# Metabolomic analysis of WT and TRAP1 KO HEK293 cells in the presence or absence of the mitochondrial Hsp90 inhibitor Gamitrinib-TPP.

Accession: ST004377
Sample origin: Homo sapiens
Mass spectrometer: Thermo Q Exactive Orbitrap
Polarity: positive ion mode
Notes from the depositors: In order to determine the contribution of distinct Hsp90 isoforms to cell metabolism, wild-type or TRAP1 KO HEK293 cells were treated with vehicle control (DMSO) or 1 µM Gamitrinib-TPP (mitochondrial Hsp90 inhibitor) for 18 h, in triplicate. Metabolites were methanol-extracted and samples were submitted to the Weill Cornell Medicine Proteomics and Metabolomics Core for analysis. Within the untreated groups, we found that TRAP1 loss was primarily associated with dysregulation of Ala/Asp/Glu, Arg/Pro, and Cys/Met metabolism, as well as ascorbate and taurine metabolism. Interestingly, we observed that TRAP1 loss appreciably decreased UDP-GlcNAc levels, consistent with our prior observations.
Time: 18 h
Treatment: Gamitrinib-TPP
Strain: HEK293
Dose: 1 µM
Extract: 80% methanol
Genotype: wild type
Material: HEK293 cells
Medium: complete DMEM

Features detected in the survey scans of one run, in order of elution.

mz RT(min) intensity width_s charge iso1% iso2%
170.058 12.48 5.3e4 18 - - -
394.193 12.48 4.6e4 14 - - -
405.068 12.48 4.5e4 7 - - -
239.031 12.48 4.5e4 16 - - -
889.112 12.48 4.3e4 12 - - -
284.079 12.48 4.1e4 13 - - -
325.043 12.48 3.6e4 15 - - -
113.071 12.48 3.6e4 437 - - -
367.997 12.48 3.5e4 6 - - -
167.082 12.48 3.2e4 358 - - -
473.140 12.48 3.2e4 12 - - -
182.032 12.48 3.0e4 43 - - -
84.056 12.48 2.9e4 25 - - -
154.123 12.48 2.7e4 123 - - -
231.988 12.48 2.7e4 20 - - -
252.144 12.48 2.3e4 83 - - -
483.045 12.50 1.4e5 17 - - -
194.085 12.50 1.0e5 15 - - -
122.995 12.50 7.8e4 13 - - -
123.979 12.50 7.0e4 12 - - -
520.201 12.50 6.4e4 11 - - -
850.107 12.50 4.1e4 11 - - -
106.086 12.50 3.9e4 262 - - -
140.002 12.50 3.7e4 47 - - -
358.112 12.50 3.4e4 9 - - -
125.107 12.50 3.4e4 394 - - -
172.097 12.50 3.1e4 37 - - -
145.097 12.50 2.7e4 190 - - -
200.023 12.50 2.5e4 55 - - -
157.097 12.50 2.5e4 396 - - -
233.059 12.50 2.4e4 12 - - -
447.172 12.50 2.2e4 10 - - -
225.134 12.50 2.2e4 54 - - -
245.077 12.50 2.2e4 10 - - -
125.082 12.50 2.0e4 392 - - -
639.072 12.52 1.3e5 11 - - -
199.181 12.52 5.4e4 27 - - -
415.149 12.52 4.9e4 10 - - -
237.196 12.52 3.9e4 430 - - -
126.128 12.52 3.4e4 435 - - -
173.140 12.52 3.2e4 12 - - -
189.123 12.52 3.1e4 15 - - -
324.129 12.52 2.9e4 6 - - -
182.081 12.52 2.5e4 44 - - -
102.066 12.52 2.4e4 32 - - -
275.039 12.52 2.4e4 7 - - -
249.054 12.55 6.1e4 17 - - -
172.170 12.55 5.9e4 434 - - -
324.059 12.55 5.3e4 15 - - -
228.196 12.55 4.8e4 130 - - -
416.118 12.55 4.7e4 9 - - -
520.253 12.55 3.6e4 10 - - -
392.287 12.55 2.9e4 404 - - -
510.027 12.55 2.7e4 11 - - -
819.124 12.57 2.3e5 11 1 26 -
467.043 12.57 1.1e5 18 - - -
615.154 12.57 1.1e5 15 1 31 -
661.054 12.57 5.0e4 9 - - -
131.162 12.57 4.6e4 438 - - -
123.092 12.57 3.2e4 49 - - -
166.054 12.57 2.9e4 53 - - -
491.032 12.57 2.8e4 10 - - -
244.093 12.57 2.7e4 9 - - -
282.118 12.57 2.7e4 30 - - -
478.074 12.57 2.4e4 9 - - -
202.123 12.57 2.4e4 83 - - -
596.163 12.57 2.3e4 9 - - -
226.180 12.57 2.2e4 104 - - -
198.209 12.57 2.2e4 9 - - -
308.109 12.57 2.2e4 34 - - -
311.090 12.57 2.1e4 16 - - -
245.113 12.57 2.0e4 5 - - -
237.996 12.59 2.3e5 22 - - -
422.036 12.59 1.5e5 14 1 14 -
235.092 12.59 1.4e5 14 - - -
841.106 12.59 1.3e5 10 1 28 -
185.165 12.59 1.0e5 438 - - -
256.007 12.59 9.0e4 22 - - -
863.088 12.59 5.7e4 7 - - -
616.044 12.59 5.0e4 10 - - -
830.154 12.59 4.4e4 9 - - -
241.227 12.59 4.3e4 431 - - -
253.970 12.59 4.2e4 21 - - -
188.128 12.59 3.4e4 437 - - -
381.150 12.59 2.6e4 12 - - -
273.144 12.59 2.4e4 11 - - -
274.274 12.59 2.0e4 165 - - -
106.046 12.59 1.9e4 15 - - -
367.117 12.61 1.3e5 11 1 16 -
335.073 12.61 1.1e5 14 - - -
407.109 12.61 8.7e4 11 - - -
405.009 12.61 8.4e4 13 - - -
350.228 12.61 7.2e4 15 - - -
128.953 12.61 5.2e4 6 - - -
331.147 12.61 3.3e4 10 - - -
244.191 12.61 3.1e4 226 - - -
472.001 12.61 2.3e4 5 - - -
668.025 12.61 1.7e4 5 - - -
450.018 12.63 1.1e5 13 - - -
652.052 12.63 1.1e5 9 1 26 -
164.930 12.63 5.1e4 6 - - -
646.044 12.63 2.8e4 9 - - -
353.984 12.65 9.4e4 8 - - -
430.041 12.65 3.0e4 15 - - -
247.094 12.67 7.9e4 14 - - -
499.116 12.67 7.7e4 14 - - -
332.002 12.67 7.5e4 8 - - -
228.232 12.67 2.1e4 245 - - -
706.065 12.69 1.4e5 9 1 22 -
233.042 12.69 8.8e4 14 - - -
379.128 12.69 4.1e4 13 - - -
207.088 12.69 3.6e4 28 - - -
449.953 12.69 2.9e4 8 - - -
265.056 12.69 1.7e4 8 - - -
168.065 12.71 2.0e5 9 - - -
243.074 12.71 1.7e5 15 - - -
126.055 12.71 1.4e5 14 - - -
221.077 12.71 1.1e5 14 - - -
551.901 12.71 4.7e4 8 - - -
469.106 12.71 2.8e4 11 - - -
182.045 12.71 2.7e4 27 - - -
394.128 12.71 2.5e4 14 - - -
284.059 12.71 2.4e4 9 - - -
153.066 12.71 2.0e4 213 - - -
316.961 12.71 2.0e4 44 - - -
304.906 12.71 1.9e4 6 - - -
141.102 12.73 2.0e4 386 - - -
231.026 12.76 1.1e5 11 - - -
253.008 12.76 9.1e4 15 - - -
248.053 12.76 5.7e4 14 - - -
138.066 12.76 4.3e4 431 - - -
371.111 12.76 2.1e4 13 - - -
248.087 12.78 2.0e5 10 1 9 -
573.820 12.78 7.9e4 26 - - -
671.796 12.78 3.5e4 28 - - -
373.911 12.78 2.7e4 40 - - -
294.938 12.78 2.3e4 21 - - -
97.028 12.78 1.8e4 8 - - -
540.833 12.80 1.1e5 30 - - -
400.900 12.80 9.5e4 14 - - -
414.884 12.80 9.4e4 40 1 17 -
654.769 12.80 8.4e4 28 - - -
454.816 12.80 7.5e4 28 - - -
531.864 12.80 7.4e4 27 - - -
218.943 12.80 6.2e4 27 - - -
557.860 12.80 6.2e4 28 - - -
414.897 12.80 5.5e4 27 - - -
658.741 12.80 5.3e4 21 - - -
556.793 12.80 5.2e4 24 - - -
300.983 12.80 5.2e4 44 - - -
514.837 12.80 5.0e4 26 - - -
140.011 12.80 5.0e4 17 - - -
476.826 12.80 4.8e4 28 - - -
116.011 12.80 4.6e4 18 - - -
493.853 12.80 4.4e4 28 - - -
629.840 12.80 4.3e4 26 - - -
98.984 12.80 3.4e4 17 - - -
213.016 12.80 3.2e4 15 - - -
539.837 12.80 3.0e4 23 - - -
392.914 12.80 2.9e4 17 - - -
430.861 12.80 2.7e4 37 - - -
399.904 12.80 2.6e4 24 - - -
120.966 12.80 2.5e4 28 - - -
507.918 12.80 2.3e4 18 - - -
620.799 12.80 2.1e4 15 - - -
193.032 12.80 2.0e4 8 - - -
642.782 12.80 1.9e4 18 - - -
637.827 12.80 1.9e4 10 - - -
140.071 12.80 1.8e4 312 - - -
612.813 12.80 1.8e4 21 - - -
442.856 12.80 1.6e4 24 - - -
173.056 12.80 1.6e4 8 - - -
196.961 12.82 7.8e4 18 - - -
653.786 12.82 2.7e4 18 - - -
233.059 12.82 2.4e4 17 - - -
440.839 12.82 2.0e4 26 - - -
395.877 12.82 1.8e4 10 - - -
144.982 12.84 2.6e5 54 - - -
134.045 12.84 2.2e5 10 - - -
106.050 12.84 1.8e5 5 - - -
162.076 12.84 1.6e5 5 - - -
330.073 12.84 1.5e5 5 - - -
133.061 12.84 1.4e5 5 - - -
216.014 12.84 1.3e5 5 - - -
263.028 12.84 9.0e4 32 - - -
170.058 12.84 8.9e4 5 - - -
149.058 12.84 8.3e4 6 - - -
104.107 12.84 8.2e4 8 - - -
190.071 12.84 8.0e4 6 - - -
156.042 12.84 6.9e4 5 - - -
203.007 12.84 6.5e4 24 - - -
613.159 12.84 6.5e4 8 - - -
146.081 12.84 5.9e4 116 - - -
176.055 12.84 5.9e4 8 - - -
179.048 12.84 5.6e4 5 - - -
239.139 12.84 5.0e4 169 - - -
218.984 12.84 4.9e4 20 - - -
293.098 12.84 4.7e4 6 - - -
141.066 12.84 4.2e4 95 - - -
162.112 12.84 4.1e4 5 - - -
